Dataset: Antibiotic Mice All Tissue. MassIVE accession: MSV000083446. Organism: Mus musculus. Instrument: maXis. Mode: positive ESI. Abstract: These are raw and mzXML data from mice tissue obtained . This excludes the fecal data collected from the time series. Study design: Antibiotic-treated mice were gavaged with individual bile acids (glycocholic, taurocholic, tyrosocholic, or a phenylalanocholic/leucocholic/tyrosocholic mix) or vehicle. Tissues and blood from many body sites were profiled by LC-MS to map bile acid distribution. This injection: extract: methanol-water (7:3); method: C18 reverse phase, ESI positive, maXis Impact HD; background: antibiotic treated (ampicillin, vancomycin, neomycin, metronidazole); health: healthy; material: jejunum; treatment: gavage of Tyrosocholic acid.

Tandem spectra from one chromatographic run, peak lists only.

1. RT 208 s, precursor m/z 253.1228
{mz 84.0461 | h 119 / mz 84.0818 | h 154 / mz 85.0876 | h 39 / mz 91.0471 | h 57 / mz 95.0626 | h 60 / mz 103.0540 | h 122 / mz 110.0709 | h 105 / mz 120.0804 | h 999 / mz 120.1119 | h 39 / mz 121.0841 | h 102 / mz 130.0920 | h 50 / mz 134.0614 | h 63 / mz 150.0626 | h 50 / mz 180.0861 | h 41}

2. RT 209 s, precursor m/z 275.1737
{mz 83.0491 | h 48 / mz 83.0632 | h 91 / mz 84.0469 | h 436 / mz 84.0826 | h 999 / mz 85.0477 | h 57 / mz 85.0836 | h 53 / mz 101.0702 | h 44 / mz 102.0559 | h 105 / mz 109.0556 | h 34 / mz 110.0704 | h 62 / mz 128.0807 | h 72 / mz 129.1022 | h 125 / mz 130.0865 | h 239 / mz 147.1057 | h 36}

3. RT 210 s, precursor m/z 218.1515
{mz 82.0680 | h 59 / mz 84.0427 | h 106 / mz 84.0620 | h 62 / mz 84.0827 | h 999 / mz 110.0721 | h 63 / mz 111.0902 | h 110 / mz 112.0814 | h 86 / mz 121.0435 | h 75 / mz 124.0660 | h 67 / mz 130.0873 | h 153 / mz 132.0963 | h 55 / mz 136.0381 | h 57 / mz 136.0551 | h 71 / mz 149.1069 | h 76}

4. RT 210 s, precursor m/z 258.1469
{mz 81.0458 | h 66 / mz 83.0622 | h 71 / mz 84.0489 | h 132 / mz 84.0813 | h 999 / mz 93.0463 | h 87 / mz 95.0639 | h 88 / mz 110.0726 | h 748 / mz 111.0820 | h 106 / mz 129.1032 | h 175 / mz 130.0840 | h 262 / mz 136.0897 | h 107 / mz 148.0861 | h 68 / mz 157.0994 | h 58 / mz 166.0645 | h 59}

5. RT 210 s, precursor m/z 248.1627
{mz 84.0482 | h 66 / mz 84.0840 | h 999 / mz 85.0917 | h 56 / mz 95.0536 | h 94 / mz 98.0236 | h 58 / mz 98.1041 | h 59 / mz 110.0768 | h 81 / mz 121.0485 | h 61 / mz 122.0628 | h 69 / mz 129.1055 | h 138 / mz 130.0836 | h 125 / mz 140.0756 | h 62 / mz 142.0902 | h 58 / mz 153.1065 | h 58}

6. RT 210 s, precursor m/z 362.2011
{mz 84.0474 | h 305 / mz 84.0831 | h 999 / mz 101.0706 | h 222 / mz 102.0571 | h 289 / mz 112.0747 | h 215 / mz 126.0583 | h 175 / mz 127.0602 | h 174 / mz 129.1035 | h 644 / mz 130.0888 | h 368 / mz 140.0709 | h 686 / mz 141.0720 | h 182 / mz 144.0693 | h 179 / mz 147.1150 | h 242 / mz 203.1005 | h 292}

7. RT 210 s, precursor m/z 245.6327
{mz 84.0817 | h 999 / mz 102.0566 | h 143 / mz 110.0726 | h 150 / mz 111.0933 | h 125 / mz 129.0693 | h 111 / mz 129.1050 | h 708 / mz 130.0520 | h 80 / mz 130.0875 | h 872 / mz 139.0856 | h 111 / mz 142.0877 | h 409 / mz 147.1151 | h 473 / mz 157.1040 | h 85 / mz 187.1157 | h 145 / mz 195.1103 | h 120}

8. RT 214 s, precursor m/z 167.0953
{mz 84.0492 | h 125 / mz 84.0811 | h 999 / mz 85.0843 | h 199 / mz 94.0199 | h 69 / mz 94.0672 | h 62 / mz 103.0558 | h 66 / mz 106.0666 | h 118 / mz 110.0701 | h 79 / mz 120.0765 | h 68 / mz 122.9940 | h 73 / mz 130.0839 | h 182 / mz 134.0626 | h 918 / mz 137.0503 | h 69 / mz 152.0735 | h 177}

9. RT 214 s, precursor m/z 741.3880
{mz 183.1493 | h 185 / mz 230.1178 | h 428 / mz 231.1012 | h 247 / mz 276.1581 | h 145 / mz 297.1946 | h 149 / mz 302.1394 | h 375 / mz 325.1917 | h 999 / mz 326.1856 | h 207 / mz 396.2296 | h 140 / mz 440.2538 | h 502 / mz 441.2538 | h 221 / mz 581.3015 | h 126 / mz 626.3248 | h 341 / mz 627.3268 | h 122}

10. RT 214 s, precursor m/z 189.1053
{mz 84.0459 | h 384 / mz 84.0817 | h 999 / mz 95.0626 | h 111 / mz 114.0548 | h 159 / mz 115.0559 | h 266 / mz 116.0709 | h 123 / mz 118.0672 | h 592 / mz 128.0688 | h 106 / mz 130.0912 | h 184 / mz 142.0687 | h 222 / mz 143.0754 | h 286 / mz 144.0829 | h 274 / mz 146.0607 | h 190 / mz 170.0631 | h 100}

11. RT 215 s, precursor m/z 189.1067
{mz 84.0455 | h 229 / mz 84.0833 | h 999 / mz 95.0637 | h 114 / mz 115.0560 | h 91 / mz 117.0591 | h 92 / mz 118.0698 | h 254 / mz 119.0681 | h 88 / mz 130.0852 | h 140 / mz 140.0708 | h 136 / mz 142.0629 | h 136 / mz 143.0776 | h 301 / mz 146.0608 | h 214 / mz 153.0699 | h 79 / mz 175.1232 | h 71}

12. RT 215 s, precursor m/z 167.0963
{mz 80.0513 | h 51 / mz 84.0439 | h 110 / mz 84.0812 | h 999 / mz 101.0776 | h 80 / mz 102.0562 | h 61 / mz 103.0541 | h 177 / mz 110.0318 | h 84 / mz 116.0684 | h 107 / mz 120.0846 | h 198 / mz 123.0785 | h 58 / mz 124.0720 | h 188 / mz 130.0878 | h 173 / mz 134.0598 | h 679 / mz 152.0732 | h 162}

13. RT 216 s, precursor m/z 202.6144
{mz 84.0451 | h 329 / mz 84.0813 | h 999 / mz 110.0734 | h 400 / mz 115.0561 | h 144 / mz 118.0666 | h 266 / mz 129.1013 | h 213 / mz 130.0679 | h 117 / mz 130.0914 | h 263 / mz 132.0824 | h 111 / mz 142.0660 | h 116 / mz 143.0759 | h 330 / mz 146.0634 | h 304 / mz 150.0190 | h 128 / mz 170.0601 | h 163}

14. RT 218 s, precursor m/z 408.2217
{mz 120.0794 | h 235 / mz 143.1194 | h 430 / mz 161.0972 | h 226 / mz 171.1151 | h 493 / mz 185.1321 | h 408 / mz 186.0870 | h 337 / mz 187.0757 | h 538 / mz 197.1301 | h 236 / mz 212.1038 | h 291 / mz 258.1122 | h 999 / mz 286.1432 | h 837 / mz 300.1570 | h 342 / mz 357.1797 | h 509 / mz 371.1969 | h 401}

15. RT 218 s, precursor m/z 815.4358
{mz 258.1099 | h 333 / mz 286.1449 | h 450 / mz 300.1571 | h 303 / mz 357.1826 | h 999 / mz 371.1996 | h 567 / mz 442.2339 | h 638 / mz 442.2621 | h 518 / mz 443.2371 | h 282 / mz 470.2684 | h 844 / mz 541.3132 | h 530 / mz 638.3346 | h 349 / mz 709.3696 | h 355 / mz 726.3872 | h 695 / mz 727.3768 | h 403}

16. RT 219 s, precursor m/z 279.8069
{mz 84.0468 | h 124 / mz 84.0818 | h 119 / mz 110.0712 | h 145 / mz 120.0825 | h 999 / mz 129.1049 | h 109 / mz 147.1156 | h 84 / mz 166.0872 | h 298 / mz 167.0932 | h 96 / mz 177.1075 | h 157 / mz 200.1279 | h 95 / mz 211.0568 | h 94 / mz 223.1147 | h 89 / mz 234.0750 | h 109 / mz 252.0773 | h 190}

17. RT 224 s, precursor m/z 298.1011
{mz 84.0818 | h 97 / mz 94.0437 | h 113 / mz 109.0631 | h 105 / mz 119.0341 | h 132 / mz 120.0827 | h 119 / mz 129.1043 | h 93 / mz 136.0631 | h 999 / mz 137.0690 | h 105 / mz 149.0489 | h 87 / mz 151.0524 | h 86 / mz 186.0744 | h 92 / mz 186.1032 | h 102 / mz 197.1044 | h 92 / mz 227.1050 | h 101}

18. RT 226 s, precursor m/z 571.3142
{mz 126.0230 | h 180 / mz 141.1052 | h 212 / mz 155.0852 | h 193 / mz 169.1017 | h 142 / mz 244.1673 | h 232 / mz 335.2416 | h 198 / mz 353.2604 | h 205 / mz 428.2809 | h 231 / mz 429.2867 | h 141 / mz 446.2966 | h 205 / mz 447.2952 | h 141 / mz 553.3040 | h 667 / mz 554.3063 | h 229 / mz 571.3140 | h 999}

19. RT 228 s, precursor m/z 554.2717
{mz 470.2256 | h 38 / mz 482.2284 | h 386 / mz 483.2314 | h 135 / mz 484.2269 | h 92 / mz 500.2390 | h 337 / mz 501.2428 | h 180 / mz 502.2371 | h 78 / mz 518.2493 | h 511 / mz 519.2532 | h 232 / mz 520.2501 | h 150 / mz 536.2606 | h 464 / mz 537.2645 | h 211 / mz 538.2623 | h 119 / mz 554.2715 | h 999}

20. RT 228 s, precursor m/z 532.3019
{mz 126.0226 | h 493 / mz 159.1155 | h 201 / mz 173.1292 | h 251 / mz 197.1322 | h 237 / mz 201.1293 | h 239 / mz 208.0636 | h 191 / mz 223.1487 | h 217 / mz 227.1447 | h 331 / mz 235.1536 | h 325 / mz 253.1602 | h 212 / mz 317.2336 | h 629 / mz 335.2421 | h 999 / mz 460.2539 | h 810 / mz 478.2670 | h 229}

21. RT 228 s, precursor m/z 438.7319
{mz 101.0736 | h 50 / mz 119.0830 | h 72 / mz 129.1049 | h 126 / mz 143.1198 | h 52 / mz 147.1159 | h 52 / mz 187.1461 | h 999 / mz 188.1495 | h 129 / mz 212.1104 | h 41 / mz 215.1436 | h 42 / mz 226.1208 | h 40 / mz 230.1185 | h 90 / mz 318.1841 | h 80 / mz 345.1440 | h 42 / mz 433.2153 | h 71}

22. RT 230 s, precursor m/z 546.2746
{mz 126.0247 | h 999 / mz 208.0685 | h 183 / mz 337.2563 | h 381 / mz 355.2694 | h 349 / mz 462.2766 | h 880 / mz 463.2764 | h 246 / mz 480.2852 | h 414 / mz 481.2881 | h 216 / mz 484.2451 | h 248 / mz 502.2554 | h 585 / mz 504.2620 | h 234 / mz 520.2654 | h 900 / mz 521.2673 | h 355 / mz 522.2678 | h 309}

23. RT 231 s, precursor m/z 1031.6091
{mz 126.0240 | h 16 / mz 337.2572 | h 13 / mz 355.2688 | h 17 / mz 462.2744 | h 165 / mz 463.2803 | h 59 / mz 480.2871 | h 999 / mz 481.2909 | h 277 / mz 482.2868 | h 65 / mz 498.2987 | h 198 / mz 499.3003 | h 63 / mz 500.3014 | h 14 / mz 516.3096 | h 88 / mz 517.3098 | h 31 / mz 1031.6158 | h 45}

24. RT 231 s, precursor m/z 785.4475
{mz 126.0252 | h 54 / mz 269.1645 | h 163 / mz 270.1688 | h 41 / mz 272.1769 | h 70 / mz 337.2598 | h 42 / mz 355.2649 | h 38 / mz 462.2754 | h 246 / mz 463.2781 | h 94 / mz 464.2773 | h 32 / mz 480.2867 | h 999 / mz 481.2901 | h 275 / mz 482.2921 | h 88 / mz 498.2951 | h 145 / mz 499.3020 | h 81}

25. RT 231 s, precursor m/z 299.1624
{mz 106.0761 | h 70 / mz 131.0895 | h 77 / mz 147.1154 | h 95 / mz 157.1022 | h 126 / mz 159.1173 | h 171 / mz 161.1334 | h 69 / mz 163.9712 | h 682 / mz 165.9685 | h 71 / mz 181.9835 | h 564 / mz 183.9808 | h 72 / mz 186.0113 | h 71 / mz 199.9935 | h 999 / mz 218.0092 | h 207 / mz 272.9794 | h 89}

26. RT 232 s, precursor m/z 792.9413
{mz 126.0226 | h 55 / mz 274.1945 | h 531 / mz 275.1757 | h 89 / mz 275.1951 | h 92 / mz 276.1710 | h 70 / mz 278.1582 | h 217 / mz 450.2802 | h 63 / mz 462.2752 | h 292 / mz 463.2780 | h 126 / mz 480.2874 | h 999 / mz 481.2945 | h 363 / mz 482.2914 | h 179 / mz 498.2979 | h 212 / mz 499.2987 | h 74}

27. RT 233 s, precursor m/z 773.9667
{mz 126.0245 | h 46 / mz 260.2014 | h 538 / mz 261.2053 | h 47 / mz 337.2603 | h 26 / mz 355.2714 | h 24 / mz 462.2759 | h 235 / mz 463.2810 | h 55 / mz 480.2874 | h 999 / mz 481.2901 | h 305 / mz 482.2879 | h 120 / mz 498.2977 | h 271 / mz 499.3053 | h 82 / mz 516.3109 | h 99 / mz 517.3084 | h 37}

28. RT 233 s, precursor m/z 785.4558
{mz 187.1133 | h 118 / mz 269.1668 | h 499 / mz 270.1681 | h 142 / mz 272.1690 | h 113 / mz 274.1956 | h 262 / mz 337.2671 | h 108 / mz 462.2714 | h 167 / mz 480.2833 | h 999 / mz 481.2905 | h 566 / mz 482.2840 | h 133 / mz 498.3017 | h 281 / mz 538.2951 | h 135 / mz 545.3207 | h 107 / mz 545.3445 | h 140}

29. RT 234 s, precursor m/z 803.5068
{mz 126.0236 | h 70 / mz 157.0999 | h 198 / mz 158.1002 | h 30 / mz 175.1239 | h 31 / mz 288.2042 | h 999 / mz 289.2083 | h 158 / mz 292.2092 | h 175 / mz 355.2665 | h 35 / mz 462.2789 | h 113 / mz 463.2812 | h 37 / mz 480.2295 | h 38 / mz 480.2850 | h 198 / mz 481.2866 | h 81 / mz 575.3332 | h 53}

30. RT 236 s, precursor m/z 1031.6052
{mz 126.0240 | h 27 / mz 355.2683 | h 15 / mz 462.2735 | h 188 / mz 463.2772 | h 53 / mz 464.2761 | h 16 / mz 480.2838 | h 999 / mz 481.2873 | h 289 / mz 482.2853 | h 74 / mz 498.2947 | h 250 / mz 499.2984 | h 68 / mz 500.2964 | h 20 / mz 516.3049 | h 79 / mz 517.3087 | h 23 / mz 1031.6049 | h 82}
